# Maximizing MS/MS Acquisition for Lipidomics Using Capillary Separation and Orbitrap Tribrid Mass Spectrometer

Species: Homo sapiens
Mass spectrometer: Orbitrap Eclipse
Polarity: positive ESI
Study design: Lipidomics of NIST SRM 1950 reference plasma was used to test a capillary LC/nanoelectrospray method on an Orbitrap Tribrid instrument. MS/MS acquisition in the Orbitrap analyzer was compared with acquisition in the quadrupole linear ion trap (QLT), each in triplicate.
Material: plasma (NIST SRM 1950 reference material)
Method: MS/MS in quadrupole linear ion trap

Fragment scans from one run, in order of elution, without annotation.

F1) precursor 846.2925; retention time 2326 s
149.034 [33]
167.084 [40]
184.010 [28]
221.059 [100]
225.064 [77]
226.976 [12]
238.851 [23]
239.199 [76]
286.274 [45]
294.966 [47]
298.972 [44]
354.997 [17]
369.095 [49]
787.635 [17]

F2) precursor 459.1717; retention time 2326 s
72.965 [27]
148.986 [60]
149.982 [29]
159.047 [86]
167.011 [41]
221.078 [38]
221.978 [35]
225.023 [53]
226.041 [52]
239.162 [58]
240.143 [40]
298.911 [28]
300.047 [51]
383.417 [100]

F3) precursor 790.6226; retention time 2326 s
86.035 [5]
125.119 [2]
184.057 [100]
185.064 [25]
186.086 [10]
607.561 [3]
731.349 [4]

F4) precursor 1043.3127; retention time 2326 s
356.672 [10]
383.724 [15]
384.690 [21]
385.020 [10]
398.708 [9]
399.717 [18]
426.898 [42]
468.853 [38]
510.811 [22]
511.133 [9]
525.901 [29]
526.875 [9]
552.983 [100]
584.848 [14]

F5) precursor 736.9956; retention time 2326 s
183.793 [15]
383.742 [15]
384.901 [40]
400.783 [21]
426.735 [19]
468.772 [17]
510.971 [41]
514.989 [33]
525.841 [15]
553.024 [45]
584.860 [23]
593.022 [25]
619.910 [42]
658.909 [100]

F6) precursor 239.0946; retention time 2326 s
44.904 [23]
56.968 [62]
59.030 [28]
69.068 [25]
73.017 [39]
81.092 [24]
83.098 [33]
89.041 [30]
90.881 [27]
92.017 [29]
96.939 [34]
111.013 [28]
142.041 [42]
222.113 [100]

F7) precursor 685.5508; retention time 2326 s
73.046 [6]
184.086 [8]
225.193 [7]
299.252 [5]
354.964 [8]
355.949 [7]
356.273 [7]
358.918 [8]
359.316 [11]
359.981 [19]
430.106 [16]
570.549 [92]
570.908 [27]
685.547 [100]

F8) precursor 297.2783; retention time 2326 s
55.010 [20]
56.900 [41]
69.026 [28]
71.038 [16]
73.059 [23]
81.084 [16]
83.058 [17]
91.031 [23]
120.987 [16]
224.995 [26]
226.022 [16]
226.975 [100]
228.992 [17]
282.944 [23]

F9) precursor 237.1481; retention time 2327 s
56.992 [69]
58.954 [94]
83.047 [49]
93.066 [47]
97.136 [44]
105.046 [36]
109.082 [43]
111.050 [41]
121.111 [56]
149.044 [38]
161.079 [43]
201.099 [36]
219.116 [49]
220.029 [100]

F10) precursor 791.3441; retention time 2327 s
95.064 [20]
109.077 [15]
121.141 [16]
183.972 [79]
314.382 [16]
315.325 [35]
493.434 [100]
495.495 [34]
519.516 [60]
521.540 [79]
547.521 [63]
549.492 [46]
575.542 [41]
603.578 [15]

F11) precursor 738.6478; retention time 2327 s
86.079 [3]
184.057 [100]
185.047 [16]
476.261 [2]
534.723 [3]

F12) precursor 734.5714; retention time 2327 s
86.041 [3]
184.159 [100]
185.101 [14]

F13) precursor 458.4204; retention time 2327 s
56.960 [12]
74.102 [13]
88.024 [16]
102.005 [15]
109.111 [16]
121.108 [16]
127.128 [100]
153.038 [34]
181.088 [52]
185.216 [24]
199.096 [28]
203.092 [37]
308.042 [17]
423.301 [9]

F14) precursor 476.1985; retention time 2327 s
123.076 [22]
141.996 [100]
149.002 [40]
202.140 [24]
221.985 [35]
224.050 [28]
226.002 [55]
228.179 [28]
239.080 [23]
241.188 [36]
242.007 [25]
298.082 [45]
356.089 [25]
372.006 [39]

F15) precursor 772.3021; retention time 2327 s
86.063 [4]
149.070 [4]
167.090 [5]
184.058 [100]
221.063 [15]
225.034 [17]
239.037 [19]
281.069 [3]
294.277 [2]
294.992 [12]
299.080 [12]
369.060 [5]
490.063 [5]
728.392 [2]

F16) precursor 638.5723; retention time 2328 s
95.040 [7]
265.119 [10]
339.249 [100]
341.387 [11]
358.767 [7]
402.749 [7]
430.738 [12]
486.858 [7]
500.875 [6]
526.392 [7]
540.960 [7]
582.301 [26]
603.616 [62]
620.555 [12]

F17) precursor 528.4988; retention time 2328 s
85.012 [4]
86.028 [7]
103.072 [6]
104.100 [70]
184.119 [100]
258.071 [3]
346.282 [3]
511.414 [18]
511.952 [2]

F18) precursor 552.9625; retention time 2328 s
221.069 [3]
223.095 [4]
239.065 [5]
240.118 [6]
241.002 [4]
356.692 [47]
372.085 [4]
383.674 [5]
385.036 [66]
398.709 [3]
425.768 [4]
426.762 [100]
468.957 [56]
510.932 [32]

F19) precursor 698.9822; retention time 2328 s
149.013 [42]
167.069 [27]
221.025 [67]
222.063 [26]
224.992 [90]
226.173 [23]
239.114 [100]
240.267 [22]
295.060 [39]
296.022 [33]
299.926 [24]
369.096 [25]
370.031 [31]
556.977 [37]

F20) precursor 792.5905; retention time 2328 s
81.031 [20]
95.075 [26]
109.100 [16]
184.101 [51]
315.358 [21]
493.436 [68]
495.527 [80]
519.454 [100]
521.470 [70]
547.505 [87]
549.569 [36]
575.518 [71]
577.533 [14]
603.578 [18]

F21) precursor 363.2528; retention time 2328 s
56.971 [53]
95.076 [5]
99.048 [6]
102.141 [5]
123.045 [10]
143.072 [4]
148.941 [100]
162.965 [4]
195.156 [6]
202.120 [10]
251.022 [17]
307.190 [6]
317.176 [4]
345.044 [7]

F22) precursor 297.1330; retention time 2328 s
54.989 [32]
57.055 [28]
69.005 [18]
73.000 [28]
81.090 [24]
82.918 [16]
85.011 [13]
91.023 [27]
225.098 [37]
225.902 [18]
226.944 [100]
229.016 [14]
281.167 [14]
282.986 [23]

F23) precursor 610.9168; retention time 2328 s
221.960 [11]
239.017 [18]
240.082 [10]
285.182 [9]
299.113 [26]
300.149 [14]
355.040 [60]
355.373 [9]
355.976 [100]
426.706 [17]
441.713 [10]
468.835 [24]
510.845 [19]
514.760 [13]

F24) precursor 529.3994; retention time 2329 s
87.998 [5]
102.115 [13]
103.133 [6]
104.099 [84]
105.130 [27]
126.980 [7]
141.070 [5]
184.082 [100]
184.953 [15]
347.245 [8]
369.303 [27]
412.193 [5]
453.450 [5]
512.319 [15]

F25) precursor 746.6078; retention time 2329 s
86.091 [6]
146.968 [6]
184.009 [100]
185.025 [16]
286.337 [10]
287.173 [6]
490.316 [2]
505.379 [2]
509.033 [2]
621.268 [2]
623.584 [19]
697.419 [3]

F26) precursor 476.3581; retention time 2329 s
73.056 [16]
149.007 [49]
167.042 [40]
221.043 [74]
225.092 [92]
227.033 [12]
238.984 [100]
281.031 [17]
295.126 [69]
299.079 [86]
313.103 [17]
355.005 [15]
369.137 [77]
381.310 [29]

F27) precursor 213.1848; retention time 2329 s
42.975 [26]
54.992 [65]
57.018 [100]
68.959 [86]
83.086 [42]
97.115 [27]
98.997 [42]
107.105 [26]
111.029 [35]
141.169 [26]
157.102 [27]
171.090 [28]
185.019 [30]
195.086 [27]

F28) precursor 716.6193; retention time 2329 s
184.130 [100]
369.257 [26]
370.320 [27]
428.865 [18]
470.833 [28]
512.894 [53]
516.895 [24]
523.840 [20]
538.841 [17]
565.959 [17]
580.757 [20]
593.904 [22]
607.907 [18]
657.994 [19]

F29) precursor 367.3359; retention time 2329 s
56.967 [9]
58.924 [12]
68.999 [5]
70.890 [3]
82.987 [4]
85.043 [3]
95.056 [5]
97.026 [5]
109.124 [3]
125.026 [4]
197.082 [100]
307.139 [5]
311.197 [4]
349.145 [4]

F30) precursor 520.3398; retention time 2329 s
81.080 [10]
85.047 [8]
86.038 [7]
95.064 [6]
97.002 [5]
104.029 [64]
108.989 [5]
159.110 [6]
184.052 [100]
264.260 [8]
300.124 [11]
383.248 [7]
502.171 [8]
502.479 [5]

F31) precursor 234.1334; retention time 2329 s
54.982 [18]
70.998 [9]
83.044 [14]
89.033 [8]
101.056 [16]
111.048 [63]
129.059 [10]
154.986 [65]
173.076 [86]
178.056 [11]
199.183 [8]
205.973 [7]
216.019 [7]
217.149 [100]

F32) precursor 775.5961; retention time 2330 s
86.018 [13]
146.899 [37]
184.112 [37]
185.050 [9]
314.345 [64]
315.367 [100]
468.864 [7]
510.968 [11]
526.926 [7]
570.614 [30]
592.635 [74]
651.469 [7]
716.425 [51]
775.604 [50]

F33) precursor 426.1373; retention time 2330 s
85.112 [6]
101.107 [16]
184.074 [7]
228.944 [100]
231.011 [5]
271.013 [74]
289.147 [5]
348.989 [33]
354.698 [11]
356.017 [45]
357.708 [6]
369.958 [5]
383.792 [16]
408.300 [6]

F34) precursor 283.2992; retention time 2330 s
54.934 [12]
88.093 [37]
142.065 [100]

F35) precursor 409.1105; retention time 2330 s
71.035 [6]
83.088 [3]
97.083 [3]
111.092 [3]
175.091 [3]
229.023 [100]
230.891 [5]
243.253 [3]
270.960 [75]
349.102 [4]
352.949 [11]
367.346 [4]
382.722 [5]
391.268 [7]

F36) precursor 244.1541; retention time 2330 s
54.913 [70]
57.074 [7]
69.000 [5]
73.087 [20]
83.060 [100]
97.021 [4]
114.003 [4]
129.919 [5]
131.886 [3]
160.122 [7]
170.047 [5]
180.122 [7]
216.042 [4]
226.108 [8]

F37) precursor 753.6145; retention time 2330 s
86.077 [4]
184.014 [100]
185.020 [25]
186.094 [11]
570.578 [5]

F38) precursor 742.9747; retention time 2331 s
184.083 [66]
398.750 [16]
411.829 [29]
425.698 [20]
453.805 [45]
468.696 [74]
469.347 [15]
495.857 [32]
509.770 [16]
510.861 [86]
524.813 [27]
537.859 [60]
538.223 [25]
619.909 [100]

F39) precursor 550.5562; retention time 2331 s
73.007 [7]
148.942 [32]
166.949 [24]
219.242 [7]
221.030 [83]
225.060 [44]
226.958 [8]
239.095 [100]
281.062 [8]
295.116 [40]
299.051 [50]
354.976 [11]
369.204 [25]
382.779 [11]

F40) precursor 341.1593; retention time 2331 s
54.966 [18]
56.903 [12]
69.084 [4]
71.047 [10]
72.975 [58]
81.046 [4]
83.020 [4]
85.065 [4]
91.058 [51]
95.053 [5]
98.996 [100]
225.106 [3]
323.225 [3]
325.016 [17]

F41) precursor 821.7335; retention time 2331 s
184.016 [100]
521.269 [24]
522.449 [52]
523.487 [40]
523.824 [19]
524.448 [21]
549.453 [38]
550.386 [39]
575.485 [22]
576.523 [25]
603.644 [30]
604.489 [26]
638.666 [47]
762.723 [18]

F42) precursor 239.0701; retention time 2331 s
44.917 [45]
57.023 [56]
68.980 [23]
72.986 [45]
80.991 [31]
89.005 [47]
91.035 [63]
95.022 [30]
104.965 [51]
123.072 [22]
133.050 [18]
165.054 [19]
183.127 [22]
221.014 [100]

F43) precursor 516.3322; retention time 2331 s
57.052 [6]
73.974 [7]
85.025 [10]
88.079 [9]
89.061 [6]
102.093 [100]
121.076 [4]
123.066 [5]
127.012 [11]
132.898 [5]
135.111 [4]
327.202 [8]
355.336 [30]
498.396 [5]

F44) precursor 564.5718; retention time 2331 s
71.007 [19]
83.084 [28]
85.046 [12]
97.114 [44]
111.131 [20]
115.062 [11]
120.963 [100]
149.016 [23]
193.043 [22]
211.060 [28]
429.203 [18]
494.884 [48]
522.741 [40]
536.913 [12]

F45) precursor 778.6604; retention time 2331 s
184.124 [16]
239.114 [49]
243.976 [16]
255.018 [20]
271.057 [100]
271.831 [35]
272.233 [19]
491.146 [21]
492.264 [24]
596.022 [16]
596.465 [42]
655.533 [17]
720.386 [33]
744.687 [20]

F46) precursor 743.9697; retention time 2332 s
271.096 [12]
412.762 [41]
427.720 [24]
441.825 [15]
454.997 [19]
469.811 [26]
496.851 [66]
511.794 [82]
525.726 [12]
526.082 [12]
538.970 [100]
579.008 [14]
620.877 [66]
621.264 [19]

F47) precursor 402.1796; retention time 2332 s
99.081 [100]
100.011 [37]
148.977 [19]
171.159 [33]
221.087 [25]
222.130 [41]
225.002 [49]
226.056 [59]
239.095 [26]
239.957 [47]
295.212 [16]
296.056 [53]
299.108 [18]
300.059 [26]

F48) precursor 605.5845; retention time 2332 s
68.986 [10]
71.045 [10]
83.018 [19]
85.047 [8]
95.073 [14]
109.022 [11]
123.100 [7]
149.014 [7]
264.253 [20]
265.129 [7]
272.213 [9]
299.321 [100]
569.456 [7]
570.596 [90]

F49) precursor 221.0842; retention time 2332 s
57.057 [5]
68.988 [4]
73.024 [19]
75.060 [7]
91.039 [23]
93.026 [10]
95.023 [5]
97.053 [4]
107.039 [5]
138.997 [5]
149.004 [100]
177.155 [8]
181.104 [4]
208.922 [8]

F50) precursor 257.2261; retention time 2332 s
54.950 [42]
56.989 [100]
69.007 [40]
71.030 [35]
95.114 [31]
97.021 [24]
107.906 [23]
109.046 [35]
131.035 [26]
142.013 [25]
145.107 [25]
183.163 [22]
201.066 [42]
211.128 [22]

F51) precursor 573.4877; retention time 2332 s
67.064 [48]
68.993 [41]
81.053 [100]
83.045 [46]
95.071 [94]
97.035 [52]
107.119 [25]
109.075 [54]
121.089 [42]
123.113 [36]
135.032 [33]
149.048 [30]
237.299 [40]
263.304 [39]

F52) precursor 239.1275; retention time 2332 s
54.924 [16]
57.014 [48]
69.087 [13]
73.025 [34]
81.054 [20]
88.989 [30]
91.110 [57]
95.083 [26]
105.036 [37]
109.138 [17]
122.952 [21]
179.140 [13]
183.107 [13]
221.092 [100]

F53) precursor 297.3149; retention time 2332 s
56.971 [30]
68.962 [24]
71.058 [16]
81.050 [21]
83.080 [24]
85.104 [15]
91.021 [32]
92.992 [25]
97.102 [23]
225.032 [36]
225.919 [16]
226.953 [100]
281.038 [21]
282.990 [25]

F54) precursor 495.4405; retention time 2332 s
56.999 [15]
66.947 [7]
69.007 [12]
71.047 [22]
80.981 [18]
83.003 [10]
95.123 [26]
97.039 [9]
109.079 [24]
183.137 [12]
211.216 [9]
327.158 [27]
383.147 [73]
439.196 [100]

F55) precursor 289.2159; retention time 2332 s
81.096 [31]
85.047 [26]
95.126 [51]
98.949 [100]
107.109 [44]
119.012 [35]
121.043 [60]
124.999 [27]
147.023 [25]
163.088 [25]
205.217 [26]
229.102 [41]
243.132 [26]
271.189 [76]

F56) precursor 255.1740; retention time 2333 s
54.903 [33]
56.963 [100]
68.983 [74]
70.975 [44]
83.061 [49]
85.096 [33]
97.128 [50]
109.057 [44]
114.094 [37]
142.041 [35]
181.062 [35]
195.130 [48]
199.092 [62]
237.060 [45]

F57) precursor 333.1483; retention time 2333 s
95.087 [26]
98.964 [32]
108.995 [19]
121.034 [19]
137.013 [17]
197.024 [100]
229.198 [15]
230.882 [26]
273.042 [17]
275.159 [16]
291.042 [48]
297.122 [16]
315.045 [23]
318.141 [30]

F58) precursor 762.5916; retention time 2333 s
86.042 [4]
184.021 [100]
185.017 [20]
185.944 [9]

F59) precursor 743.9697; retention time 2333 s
184.054 [31]
400.668 [19]
412.742 [23]
428.809 [18]
497.902 [41]
511.891 [23]
512.725 [49]
513.142 [28]
526.902 [19]
538.950 [21]
539.953 [71]
579.849 [17]
620.922 [17]
621.866 [100]

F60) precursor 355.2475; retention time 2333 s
56.926 [26]
73.034 [68]
91.087 [61]
94.979 [6]
123.100 [7]
149.066 [7]
165.130 [5]
175.054 [6]
231.271 [7]
249.135 [16]
267.161 [11]
268.893 [18]
277.328 [6]
284.967 [100]

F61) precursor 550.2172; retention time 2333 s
149.078 [5]
222.092 [5]
223.025 [5]
227.058 [8]
228.098 [5]
239.171 [6]
240.104 [9]
241.050 [5]
242.090 [5]
356.836 [31]
384.736 [100]
426.751 [63]
468.817 [36]
510.901 [13]

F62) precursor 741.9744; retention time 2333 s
95.109 [27]
184.037 [88]
185.083 [22]
439.273 [38]
467.233 [100]
468.008 [22]
495.515 [61]
508.820 [63]
523.456 [66]
535.611 [35]
536.025 [44]
551.498 [31]
579.605 [35]
617.824 [47]

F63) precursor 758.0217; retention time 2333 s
86.100 [5]
184.066 [100]
298.952 [16]
355.048 [6]
356.695 [8]
358.880 [11]
384.769 [16]
400.850 [6]
415.056 [6]
426.842 [8]
468.880 [12]
510.920 [9]
525.902 [7]
552.940 [15]

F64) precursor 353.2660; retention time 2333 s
56.942 [64]
58.956 [25]
69.079 [36]
70.992 [21]
85.035 [39]
95.048 [34]
97.122 [37]
99.063 [100]
99.983 [32]
109.019 [24]
111.098 [34]
225.179 [28]
229.938 [25]
335.288 [34]

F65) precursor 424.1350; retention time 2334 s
56.941 [6]
59.022 [9]
99.087 [100]
102.047 [8]
133.028 [13]
191.238 [6]
239.092 [14]
283.124 [5]
284.848 [10]
334.874 [5]
351.829 [6]
353.901 [29]
381.904 [11]
406.410 [5]

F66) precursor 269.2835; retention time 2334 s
54.907 [31]
57.027 [11]
69.023 [6]
70.991 [5]
81.113 [7]
83.072 [5]
97.075 [5]
99.038 [100]
109.063 [7]
111.117 [5]
124.953 [3]
213.009 [4]
227.135 [4]
251.059 [3]

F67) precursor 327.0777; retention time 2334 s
57.004 [8]
73.002 [6]
83.083 [5]
85.106 [6]
90.999 [7]
98.960 [23]
111.130 [8]
153.076 [5]
221.042 [87]
224.954 [22]
225.286 [5]
227.022 [6]
234.261 [6]
239.000 [100]

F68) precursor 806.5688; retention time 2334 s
86.092 [6]
146.936 [5]
184.044 [100]
601.552 [2]
623.579 [11]
747.512 [6]

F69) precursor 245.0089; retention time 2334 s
54.927 [65]
55.981 [40]
56.961 [32]
83.006 [52]
84.052 [46]
98.965 [100]
109.150 [37]
119.016 [39]
144.967 [67]
160.950 [70]
163.002 [61]
189.171 [32]
216.973 [58]
227.036 [39]

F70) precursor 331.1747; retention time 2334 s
57.069 [14]
81.035 [10]
91.127 [17]
94.967 [16]
98.897 [100]
108.085 [16]
109.074 [9]
111.076 [8]
147.085 [8]
148.907 [12]
174.996 [8]
176.968 [10]
271.150 [8]
313.003 [11]

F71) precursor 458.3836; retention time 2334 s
74.029 [17]
88.101 [41]
109.081 [24]
127.041 [100]
139.132 [10]
152.972 [20]
181.048 [78]
199.107 [25]
203.088 [40]
308.312 [78]
357.695 [8]
358.880 [7]
387.289 [9]
423.309 [7]

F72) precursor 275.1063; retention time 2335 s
44.927 [10]
57.033 [13]
80.961 [10]
95.073 [16]
105.028 [100]
109.054 [20]
111.122 [16]
121.047 [15]
123.010 [27]
133.079 [9]
149.078 [14]
165.059 [12]
197.140 [53]
257.175 [40]

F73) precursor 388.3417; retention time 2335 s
56.953 [16]
70.999 [15]
73.026 [9]
90.996 [6]
110.990 [60]
129.063 [100]
147.038 [51]
226.012 [8]
227.052 [8]
228.023 [5]
285.016 [9]
301.869 [3]
332.065 [4]
354.969 [7]

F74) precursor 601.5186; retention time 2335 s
66.978 [37]
81.053 [100]
83.051 [46]
93.025 [23]
97.093 [40]
109.040 [52]
111.143 [25]
121.131 [39]
123.120 [39]
133.121 [27]
135.159 [37]
149.063 [24]
263.262 [33]
265.275 [43]

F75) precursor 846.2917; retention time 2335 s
74.083 [20]
148.994 [36]
184.007 [91]
221.094 [45]
223.172 [27]
225.036 [83]
226.857 [23]
239.071 [100]
240.127 [21]
241.115 [48]
295.247 [31]
298.947 [85]
300.860 [21]
665.338 [18]

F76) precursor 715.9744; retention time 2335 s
356.802 [41]
384.859 [100]
399.746 [32]
426.874 [96]
441.735 [45]
468.823 [74]
483.752 [39]
510.862 [98]
514.827 [42]
542.888 [38]
564.910 [28]
578.978 [72]
591.978 [24]
606.027 [45]

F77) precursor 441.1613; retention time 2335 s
99.007 [100]
109.083 [4]
111.080 [4]
121.062 [4]
123.141 [5]
153.058 [5]
158.934 [10]
199.139 [4]
315.011 [4]
352.095 [33]
357.048 [5]
370.924 [8]
381.299 [12]
385.257 [5]

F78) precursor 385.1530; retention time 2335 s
73.007 [37]
91.034 [31]
148.997 [26]
166.998 [24]
221.039 [23]
223.026 [27]
225.007 [70]
225.988 [31]
227.122 [100]
228.940 [31]
239.151 [28]
240.971 [28]
301.030 [29]
358.717 [58]

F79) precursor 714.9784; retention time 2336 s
355.771 [38]
383.722 [76]
398.808 [22]
425.797 [76]
440.830 [22]
467.882 [60]
482.707 [47]
509.791 [100]
513.819 [23]
541.882 [21]
577.807 [29]
578.128 [39]
590.904 [23]
604.995 [52]

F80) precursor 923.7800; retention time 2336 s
81.025 [31]
92.909 [26]
109.090 [39]
203.240 [24]
306.103 [23]
337.166 [27]
493.287 [26]
599.507 [29]
600.486 [79]
601.551 [100]
602.429 [98]
625.678 [46]
626.548 [63]
923.786 [85]

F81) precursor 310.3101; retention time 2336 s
56.970 [43]
59.051 [56]
60.064 [18]
69.074 [27]
71.016 [14]
80.958 [16]
83.027 [24]
94.978 [20]
101.027 [100]
109.043 [23]
121.093 [15]
122.954 [21]
149.036 [22]
265.122 [42]

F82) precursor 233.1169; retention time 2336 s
56.981 [100]
58.943 [29]
80.971 [22]
95.062 [28]
105.052 [29]
107.041 [45]
109.106 [26]
121.015 [28]
131.011 [27]
135.093 [41]
162.989 [23]
175.159 [24]
177.185 [51]
215.015 [36]

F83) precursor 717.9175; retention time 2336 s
184.033 [55]
358.664 [23]
384.737 [40]
386.720 [76]
427.805 [28]
428.860 [69]
443.778 [41]
470.872 [33]
511.878 [24]
512.889 [100]
516.704 [34]
544.815 [45]
580.873 [24]
608.109 [47]

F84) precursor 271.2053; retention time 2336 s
55.008 [80]
56.958 [94]
68.974 [51]
71.086 [49]
80.977 [69]
82.958 [65]
109.076 [100]
142.189 [83]
147.024 [82]
197.169 [45]
201.068 [49]
211.262 [54]
228.936 [70]
253.046 [46]

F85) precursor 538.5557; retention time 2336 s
82.998 [15]
125.113 [13]
171.128 [12]
237.203 [11]
251.295 [11]
282.287 [12]
299.184 [14]
300.887 [12]
356.738 [20]
384.673 [63]
385.223 [15]
412.817 [100]
454.786 [30]
496.760 [15]

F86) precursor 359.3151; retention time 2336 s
54.946 [7]
57.039 [12]
71.098 [12]
80.957 [7]
85.098 [6]
91.009 [7]
99.000 [100]
99.972 [37]
109.048 [5]
121.140 [6]
123.070 [5]
177.112 [5]
269.996 [10]
341.301 [25]

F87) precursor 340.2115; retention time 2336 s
56.909 [100]
82.987 [40]
95.078 [37]
97.002 [34]
98.049 [27]
149.016 [39]
164.979 [55]
193.051 [27]
210.198 [39]
213.231 [36]
221.063 [32]
227.060 [55]
249.236 [51]
276.712 [26]

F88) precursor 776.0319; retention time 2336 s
356.732 [28]
384.760 [47]
426.922 [45]
441.846 [28]
468.903 [58]
483.797 [37]
510.913 [100]
514.864 [57]
542.839 [58]
552.882 [20]
578.930 [59]
591.909 [25]
605.989 [41]
715.987 [59]

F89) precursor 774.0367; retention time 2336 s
314.340 [100]
354.774 [5]
382.783 [9]
424.870 [8]
439.776 [6]
466.811 [10]
481.856 [7]
508.963 [18]
512.909 [10]
540.879 [11]
576.977 [8]
590.004 [6]
604.027 [8]
713.960 [9]

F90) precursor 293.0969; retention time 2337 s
56.925 [14]
58.933 [10]
69.029 [7]
71.031 [9]
81.013 [8]
83.037 [13]
96.990 [7]
101.081 [80]
122.962 [100]
130.890 [7]
148.972 [25]
209.146 [8]
233.165 [9]
275.105 [8]

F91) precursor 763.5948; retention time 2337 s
183.996 [100]
185.016 [23]
186.082 [21]
286.259 [7]
507.298 [3]
523.579 [2]
663.638 [2]
704.218 [3]
745.633 [2]
746.517 [3]
763.602 [37]
